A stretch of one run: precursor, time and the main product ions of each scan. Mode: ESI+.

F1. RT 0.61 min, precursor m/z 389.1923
121.028;0.68,165.055;0.20,182.081;1.00

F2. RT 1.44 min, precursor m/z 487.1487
98.975;0.07,116.986;0.03,158.997;0.03,219.018;0.15,237.028;0.12,260.021;0.03,261.080;0.12,279.090;0.33,297.100;0.21,303.090;0.11,315.112;0.04,321.101;0.19,339.112;0.04,423.129;0.04,441.143;1.00,487.149;0.07

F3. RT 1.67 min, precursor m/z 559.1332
98.975;0.13,110.976;0.03,128.986;0.03,129.868;0.02,143.002;0.09,146.996;0.03,170.997;0.05,176.226;0.03,189.007;0.10,201.007;0.14,219.018;1.00,219.039;0.04,237.008;0.05,237.028;0.75,273.029;0.04,274.044;0.03,285.028;0.14,303.037;0.21,315.039;0.04,333.050;0.24,351.059;0.43,381.082;0.03,399.097;0.02,513.128;0.09,531.136;0.03,559.130;0.03

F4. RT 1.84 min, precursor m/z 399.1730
131.049;0.06,152.071;0.19,166.087;0.03,177.055;0.11,182.082;0.03,194.081;1.00,212.092;0.82,271.108;0.11,299.102;0.03,317.113;0.03,335.123;0.03

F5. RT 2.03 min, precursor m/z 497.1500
112.990;0.03,175.065;0.04,201.009;0.03,217.075;0.07,219.019;0.18,229.075;0.05,237.027;0.13,259.087;0.04,319.107;0.52,337.117;0.40,451.149;1.00

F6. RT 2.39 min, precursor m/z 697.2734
138.055;0.04,146.060;0.04,206.081;0.04,256.097;0.03,259.108;0.45,273.124;0.04,283.108;0.04,301.118;0.96,311.102;0.04,319.129;1.00,337.140;0.16,343.129;0.07

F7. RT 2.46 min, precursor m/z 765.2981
76.039;0.02,98.863;0.02,178.850;0.03,179.055;0.13,228.063;0.20,234.074;1.00,248.091;0.03,322.095;0.03,365.112;0.03,366.119;0.03,391.148;0.13,504.792;0.03,733.266;0.04

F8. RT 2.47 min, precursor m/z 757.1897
119.049;0.06,147.044;1.00,152.071;0.04,165.055;0.04,182.081;0.08,194.082;0.08,212.092;0.05,220.098;0.04,252.124;0.03,287.055;0.04,291.086;0.07,299.055;0.23,301.118;0.04,309.095;0.03,319.129;0.04,325.070;0.04,329.066;0.45,339.088;0.03,353.067;0.19,365.067;0.03,377.066;0.04,383.076;0.11,395.077;0.09,413.087;0.09,431.097;0.10,449.108;0.11

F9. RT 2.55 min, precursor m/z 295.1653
84.081;0.23,121.029;1.00,130.086;0.82,250.108;0.36

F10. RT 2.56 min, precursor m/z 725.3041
122.060;0.02,138.092;0.03,152.071;0.19,166.086;0.14,172.039;0.12,182.081;0.24,190.050;0.03,194.081;1.00,200.092;0.03,204.066;0.92,212.092;0.93,259.108;0.04,283.108;0.05,301.118;0.12,315.134;0.05,319.129;0.09,323.103;0.03,325.118;0.13,333.145;0.09,351.155;0.02,357.145;0.12,508.210;0.03

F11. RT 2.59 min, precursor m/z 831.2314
98.002;0.05,175.039;0.37,207.066;0.88,210.112;0.07,310.202;0.06,313.072;0.09,343.082;0.41,367.084;0.10,391.905;0.07,395.121;0.24,427.148;1.00,472.336;0.08,507.613;0.07,575.955;0.07,679.006;0.07,745.496;0.06

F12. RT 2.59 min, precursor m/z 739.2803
136.076;0.08,194.081;0.51,212.093;0.35,238.938;0.06,247.109;0.07,259.106;0.08,271.107;0.21,276.086;0.29,287.103;0.12,301.120;0.11,313.117;0.07,319.130;0.10,335.125;0.08,339.095;0.06,340.107;0.09,341.115;0.53,345.146;0.20,348.405;0.06,370.999;0.05,371.124;0.19,373.140;1.00,494.197;0.06,550.184;0.07,732.445;0.06

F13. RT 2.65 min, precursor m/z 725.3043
122.060;0.04,124.076;0.02,136.076;0.02,138.092;0.04,152.071;0.20,166.086;0.16,172.039;0.13,182.081;0.37,190.050;0.03,194.081;0.99,200.092;0.05,204.066;1.00,212.092;0.97,259.108;0.04,283.108;0.05,297.124;0.03,301.118;0.14,315.134;0.06,319.129;0.12,323.103;0.04,325.118;0.16,333.145;0.10,337.139;0.02,343.129;0.03,351.156;0.03,357.145;0.14,494.189;0.02,508.210;0.04

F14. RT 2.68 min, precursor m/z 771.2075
117.034;0.03,136.076;0.06,145.029;0.23,152.071;0.04,177.055;1.00,182.082;0.12,194.082;0.18,204.065;0.03,212.092;0.15,259.108;0.04,271.108;0.03,283.060;0.19,283.106;0.04,301.118;0.05,309.078;0.03,311.102;0.07,313.071;0.35,319.130;0.05,321.097;0.06,323.094;0.03,337.071;0.15,339.100;0.07,340.105;0.03,341.114;0.08,343.128;0.04,345.146;0.03,361.071;0.03,367.081;0.07,371.124;0.11,373.140;0.08,379.083;0.08,397.093;0.06,403.151;0.03,415.102;0.08,433.113;0.06,566.215;0.03

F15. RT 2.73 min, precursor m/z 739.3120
136.076;0.05,152.070;0.02,172.039;0.05,182.081;0.15,194.082;0.07,204.066;0.33,212.093;0.04,226.108;1.00,259.108;0.04,287.104;0.02,301.117;0.07,313.118;0.04,319.130;0.05,333.145;0.16,335.122;0.04,341.114;0.16,345.145;0.02,371.124;0.02,373.139;0.20

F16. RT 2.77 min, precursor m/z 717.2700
113.909;0.03,128.965;0.03,145.922;0.03,180.063;0.17,197.901;0.03,335.094;0.06,359.124;0.03,360.123;0.03,375.096;0.05,376.380;0.04,380.134;0.06,381.137;0.04,414.973;0.03,484.184;0.10,502.195;0.12,528.175;1.00,550.847;0.03,560.201;0.15,643.597;0.03,685.251;0.28,717.264;0.05

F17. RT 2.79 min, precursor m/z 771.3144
108.081;0.03,122.060;0.03,136.076;0.11,138.055;0.03,152.070;0.03,164.071;0.04,177.055;0.17,182.081;1.00,194.081;0.26,200.092;0.11,212.092;0.22,243.114;0.02,259.108;0.04,283.060;0.03,301.118;0.05,311.102;0.09,312.111;0.10,313.069;0.05,313.117;0.04,319.129;0.09,339.098;0.09,340.106;0.02,341.113;0.09,343.129;0.04,345.146;0.03,367.084;0.03,371.123;0.16,372.132;0.03,373.143;0.14,403.152;0.03,480.177;0.08,508.172;0.20,538.185;0.03,540.198;0.15,564.194;0.03,565.206;0.04

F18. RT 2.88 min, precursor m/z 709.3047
136.075;0.11,136.909;0.06,145.031;0.06,158.119;0.05,166.087;0.10,204.066;0.12,207.065;0.08,265.098;0.06,287.103;0.21,301.117;0.08,305.113;0.20,311.100;0.06,319.128;0.10,339.099;0.11,339.135;0.08,367.127;0.08,502.158;0.09,534.186;0.07,552.238;1.00,584.022;0.06,671.397;0.06

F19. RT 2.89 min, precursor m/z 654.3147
95.958;0.02,107.049;0.02,121.029;0.16,161.096;0.05,165.054;0.08,175.039;0.26,182.082;0.16,207.065;1.00,369.117;0.03,384.137;0.02,393.292;0.02,600.735;0.02

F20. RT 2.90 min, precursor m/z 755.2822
136.076;0.44,173.097;0.05,215.105;0.07,233.118;0.06,243.113;0.09,245.092;0.07,255.113;0.06,259.108;0.25,271.107;0.36,281.094;0.06,283.108;0.09,287.105;0.31,287.134;0.05,289.118;0.10,293.092;0.09,299.103;0.10,300.112;0.07,301.118;0.07,305.112;0.09,311.103;0.42,315.133;0.10,317.113;0.07,318.120;0.06,335.124;0.30,339.098;0.58,340.107;0.09,343.130;0.17,353.115;0.05,357.107;0.11,371.124;1.00,372.133;0.07,385.141;0.07,403.149;0.18,534.194;0.10,566.216;0.39,598.243;0.52

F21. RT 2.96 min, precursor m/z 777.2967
99.915;0.05,102.851;0.05,144.056;0.06,165.110;0.06,191.966;0.06,298.068;0.10,329.086;0.12,332.076;0.09,347.102;0.26,369.104;0.08,391.091;1.00,406.142;0.07,423.118;0.47,481.130;0.06,497.154;0.08,512.180;0.57,556.168;0.36,588.195;0.92,620.226;0.11,777.302;0.80

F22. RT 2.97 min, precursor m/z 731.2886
173.097;0.04,179.055;0.22,180.063;0.07,188.068;0.03,215.108;0.04,316.081;0.04,317.089;0.05,331.106;0.04,335.099;0.05,339.134;0.07,345.121;0.07,347.101;0.04,348.108;0.04,351.132;0.13,360.072;0.05,361.079;0.12,367.129;0.05,376.103;0.04,377.111;0.04,379.127;0.04,389.111;0.08,392.097;0.08,393.106;0.03,455.183;0.05,470.209;0.06,483.177;0.07,484.186;0.08,498.201;0.17,514.195;0.18,516.211;0.81,528.171;0.03,542.190;1.00,548.164;0.42,574.217;0.42,699.263;0.33,731.290;0.24

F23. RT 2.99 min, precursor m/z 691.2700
136.076;0.04,138.091;0.05,144.140;0.03,152.069;0.03,166.086;0.20,172.039;0.18,194.081;0.30,204.066;1.00,212.092;0.38,246.853;0.03,285.123;0.04,287.101;0.05,325.119;0.19,357.146;0.16,398.157;0.03,504.176;0.12,508.170;0.06,520.171;0.06,542.845;0.03,547.858;0.03,641.224;0.18

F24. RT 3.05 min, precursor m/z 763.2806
179.055;0.26,288.084;0.36,299.074;0.08,302.100;1.00,303.107;0.13,314.064;0.24,327.096;0.16,329.087;0.34,338.100;0.30,342.094;0.10,365.112;0.57,397.138;0.15,441.127;0.53,459.173;0.31,498.163;0.91,512.181;0.11,513.184;0.16,514.202;0.09,516.170;0.15,530.186;0.56,542.147;0.09,544.209;0.49,548.199;0.75,562.214;0.38,563.225;0.32,592.191;0.23,607.216;0.12,701.283;0.62,719.291;0.71,763.280;0.47

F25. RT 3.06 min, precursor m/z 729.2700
313.115;0.10,327.095;0.03,355.127;0.04,357.105;0.08,358.114;0.17,365.056;0.02,372.129;0.50,373.137;1.00,379.126;0.10,380.134;0.29,729.276;0.03

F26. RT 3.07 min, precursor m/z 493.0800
80.881;0.03,83.978;0.03,179.008;0.05,196.974;0.16,243.083;0.09,255.017;0.31,261.095;0.06,272.982;0.25,282.715;0.04,334.899;0.04,417.069;0.30,447.209;0.08,493.077;1.00

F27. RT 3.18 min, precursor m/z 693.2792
108.081;0.02,122.060;0.03,136.075;0.12,154.050;0.03,158.060;0.02,164.071;0.03,204.066;0.07,214.073;0.02,218.082;0.59,236.093;0.17,241.097;0.06,246.076;0.08,250.107;1.00,259.108;0.08,264.087;0.02,269.092;0.03,276.086;0.03,287.103;0.42,305.113;0.43,311.137;0.02,321.123;0.08,339.134;0.31,351.099;0.09,357.144;0.17,371.160;0.12,486.169;0.03,488.184;0.03,504.177;0.19,506.192;0.03,536.202;0.18

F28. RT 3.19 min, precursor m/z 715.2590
179.055;0.08,272.090;0.09,273.097;0.06,289.928;0.06,429.165;0.14,508.871;0.06,527.164;0.35,539.801;0.07,559.191;0.08,622.616;0.06,715.259;1.00

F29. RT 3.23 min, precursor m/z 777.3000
95.964;0.06,135.088;0.05,173.852;0.06,262.095;0.07,283.044;0.07,298.067;0.11,302.099;0.27,314.063;0.14,315.068;0.06,319.165;0.06,329.087;0.39,330.096;0.09,341.108;0.12,393.070;0.26,408.091;0.08,425.096;1.00,434.807;0.07,439.109;0.09,440.116;0.07,459.174;0.13,470.955;0.06,574.178;0.13,596.184;0.28,606.206;0.60,621.227;0.23,745.276;0.10,777.294;0.55

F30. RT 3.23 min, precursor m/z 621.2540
97.065;0.03,111.079;0.02,166.086;0.05,265.097;0.04,293.092;0.07,295.107;0.06,298.901;0.03,311.103;0.11,326.259;0.04,370.053;0.03,404.161;0.06,406.175;0.06,418.176;0.05,446.170;0.15,447.180;0.15,448.187;0.50,464.182;1.00,481.297;0.05,540.331;0.03,585.232;0.10,603.250;0.04

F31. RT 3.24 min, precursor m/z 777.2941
98.053;0.06,161.985;0.06,168.063;0.07,187.877;0.07,213.105;0.07,253.745;0.06,288.084;0.13,298.069;0.15,302.100;0.37,314.064;0.11,315.070;0.09,329.086;0.63,341.113;0.26,393.068;0.31,408.094;0.06,425.096;1.00,439.112;0.10,440.118;0.23,441.128;0.11,459.173;0.32,494.049;0.06,574.182;0.13,596.187;0.40,606.207;0.83,620.224;0.11,621.230;0.54,638.959;0.07,675.031;0.08,777.294;0.89

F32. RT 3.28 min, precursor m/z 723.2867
248.093;0.06,278.065;0.04,280.118;0.07,287.103;0.03,301.118;0.04,306.097;0.12,474.163;0.03,502.160;0.04,506.193;0.04,534.188;0.24,566.214;1.00

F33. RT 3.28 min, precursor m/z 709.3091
150.092;0.03,152.071;0.23,166.086;0.08,172.039;0.04,182.081;0.24,194.081;0.99,204.066;0.35,212.092;1.00,259.108;0.03,283.108;0.03,301.118;0.15,309.123;0.04,315.135;0.04,319.129;0.11,333.145;0.09,341.150;0.05,351.156;0.04

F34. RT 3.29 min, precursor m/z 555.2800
95.055;0.03,159.055;0.03,182.830;0.03,200.011;0.04,290.088;0.04,333.079;0.60,335.094;0.35,555.281;1.00

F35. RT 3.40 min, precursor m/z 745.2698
89.101;0.03,302.100;0.19,314.064;0.25,327.094;0.06,329.087;0.26,427.148;0.16,472.888;0.03,475.938;0.04,542.154;0.15,574.180;1.00,588.195;0.27,589.202;0.19,745.270;0.53

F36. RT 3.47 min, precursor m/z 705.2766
91.988;0.02,150.092;0.11,218.895;0.03,241.231;0.02,472.354;0.03,486.172;0.03,516.176;0.53,531.175;0.03,548.203;1.00,631.848;0.03,651.807;0.03

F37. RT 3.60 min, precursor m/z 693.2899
108.081;0.05,114.844;0.03,122.974;0.03,138.055;0.03,150.092;0.13,172.039;0.13,204.066;0.87,230.105;0.05,243.111;0.04,244.121;0.03,258.100;0.05,261.033;0.02,271.106;0.12,272.116;0.12,287.103;0.06,300.111;0.29,305.114;0.05,309.124;0.15,310.678;0.03,311.101;0.04,318.121;0.35,335.099;0.05,339.098;0.22,339.135;0.40,341.151;0.06,355.129;0.16,364.661;0.03,367.129;0.61,370.892;0.03,472.189;0.17,476.217;0.05,504.213;1.00,522.225;0.06,536.239;0.23

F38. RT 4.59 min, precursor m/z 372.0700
98.984;1.00,174.992;0.38,251.000;0.23,327.008;0.08

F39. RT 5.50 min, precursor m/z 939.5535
229.199;0.03,249.213;0.03,270.002;0.03,301.297;0.03,497.180;0.22,524.165;0.06,556.195;1.00,569.204;0.07,629.225;0.92,661.250;0.05

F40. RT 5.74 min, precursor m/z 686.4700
83.049;0.03,107.049;0.15,135.117;0.02,149.060;0.10,163.112;0.03,205.123;0.03,219.174;0.15,279.123;1.00,315.233;0.02,335.185;0.11,415.175;0.02,445.186;0.61,501.249;0.04,557.454;0.03,574.487;0.04

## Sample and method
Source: Cucumis melo
Mass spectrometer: q-exactive
Study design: Melon seeds were treated with Bacillus subtilis 3610 or left untreated, and the metabolome of the resulting adult plants was sampled by part (leaf, stem, root) for 3D molecular cartography. The design compares bacterized and control plants within each plant part.
Treatment: untreated seeds (control)
Material: leaf
Time: 45 days plant
Data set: Bacterized plants 2 - control and 3610
